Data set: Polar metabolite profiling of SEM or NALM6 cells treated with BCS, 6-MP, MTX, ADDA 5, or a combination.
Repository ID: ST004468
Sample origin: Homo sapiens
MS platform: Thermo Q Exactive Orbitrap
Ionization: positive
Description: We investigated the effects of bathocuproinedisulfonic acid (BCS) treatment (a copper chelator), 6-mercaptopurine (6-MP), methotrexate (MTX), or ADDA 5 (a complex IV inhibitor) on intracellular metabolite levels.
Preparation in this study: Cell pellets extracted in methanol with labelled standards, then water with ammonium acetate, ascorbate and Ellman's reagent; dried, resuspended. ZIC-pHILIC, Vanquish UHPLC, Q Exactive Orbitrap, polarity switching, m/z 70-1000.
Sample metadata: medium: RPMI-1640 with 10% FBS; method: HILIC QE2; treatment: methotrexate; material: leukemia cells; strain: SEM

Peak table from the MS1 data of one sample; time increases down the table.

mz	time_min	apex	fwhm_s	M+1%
549.093	8.34	4.2e5	12	-
300.994	8.34	4.1e5	10	-
375.103	8.34	3.8e5	31	-
442.108	8.34	3.6e5	10	-
98.984	8.34	3.4e5	9	-
379.134	8.34	3.2e5	73	-
320.097	8.34	3.0e5	31	-
140.071	8.34	2.9e5	31	-
397.134	8.34	2.9e5	15	-
254.077	8.34	2.7e5	19	-
243.047	8.34	2.5e5	13	-
233.113	8.34	2.4e5	19	-
359.108	8.36	1.6e6	19	17
84.044	8.36	1.4e6	25	-
304.114	8.36	1.2e6	25	-
204.087	8.36	1.2e6	26	-
199.072	8.36	1.2e6	12	-
203.103	8.36	7.9e5	32	-
181.061	8.36	6.2e5	16	-
112.039	8.36	6.1e5	25	-
228.196	8.36	6.0e5	59	-
180.087	8.36	5.6e5	21	-
315.118	8.36	4.8e5	29	-
348.092	8.36	4.8e5	22	-
262.103	8.36	4.2e5	29	-
238.082	8.36	3.8e5	29	-
334.113	8.36	3.7e5	23	-
403.145	8.36	3.5e5	15	-
373.124	8.36	3.3e5	50	-
177.088	8.36	3.0e5	9	-
303.049	8.36	3.0e5	7	-
224.066	8.36	3.0e5	13	-
125.035	8.36	2.9e5	10	-
297.108	8.36	2.2e5	16	-
215.103	8.36	1.9e5	15	-
190.071	8.39	9.7e5	26	-
177.051	8.39	3.1e5	9	-
369.093	8.39	2.9e5	19	-
163.050	8.39	2.5e5	15	-
242.077	8.39	2.3e5	13	-
372.140	8.39	2.3e5	65	-
200.103	8.39	2.2e5	15	-
298.093	8.39	2.1e5	9	-
344.097	8.39	2.0e5	15	-
236.150	8.39	1.9e5	10	-
364.123	8.39	1.7e5	40	-
315.081	8.41	1.1e6	26	-
513.147	8.41	6.6e5	25	-
463.119	8.41	6.0e5	18	-
192.058	8.41	3.5e5	18	-
240.098	8.41	3.5e5	26	-
311.087	8.41	2.7e5	15	-
264.107	8.41	2.2e5	18	-
226.082	8.41	2.1e5	15	-
319.124	8.44	1.4e6	15	16
666.132	8.44	5.3e5	12	-
349.087	8.44	4.5e5	25	-
260.113	8.44	4.0e5	18	-
516.146	8.44	1.9e5	26	-
332.061	8.46	8.8e5	18	-
241.082	8.46	8.2e5	22	-
301.103	8.46	4.1e5	32	-
341.098	8.46	3.7e5	31	-
312.082	8.46	2.8e5	10	-
357.081	8.46	2.6e5	12	-
103.039	8.46	2.2e5	13	-
268.093	8.46	2.0e5	25	-
261.072	8.48	9.4e5	26	-
356.108	8.48	7.7e5	25	-
140.034	8.48	7.7e5	23	-
349.076	8.48	7.4e5	13	-
290.098	8.48	5.4e5	22	-
158.154	8.48	5.3e5	28	-
381.053	8.48	5.3e5	13	-
331.113	8.48	4.2e5	31	-
452.090	8.48	3.2e5	19	-
275.135	8.48	3.2e5	15	-
260.096	8.48	3.1e5	15	-
381.039	8.48	2.7e5	7	-
324.092	8.48	2.6e5	26	-
397.074	8.48	2.5e5	13	-
138.019	8.48	2.4e5	22	-
253.105	8.48	2.2e5	22	-
234.097	8.51	1.2e6	26	-
216.087	8.51	1.2e6	29	-
104.071	8.51	1.2e6	31	-
276.196	8.51	1.0e6	56	-
525.147	8.51	8.4e5	22	-
204.050	8.51	7.0e5	23	-
307.113	8.51	6.4e5	41	-
285.071	8.51	5.5e5	29	-
354.083	8.51	5.4e5	13	-
361.124	8.51	5.3e5	32	-
144.066	8.51	5.3e5	28	-
343.113	8.51	4.5e5	31	-
211.071	8.51	4.3e5	29	-
245.113	8.51	3.8e5	18	-
246.108	8.51	3.7e5	22	-
327.082	8.51	3.5e5	13	-
445.108	8.51	3.2e5	18	-
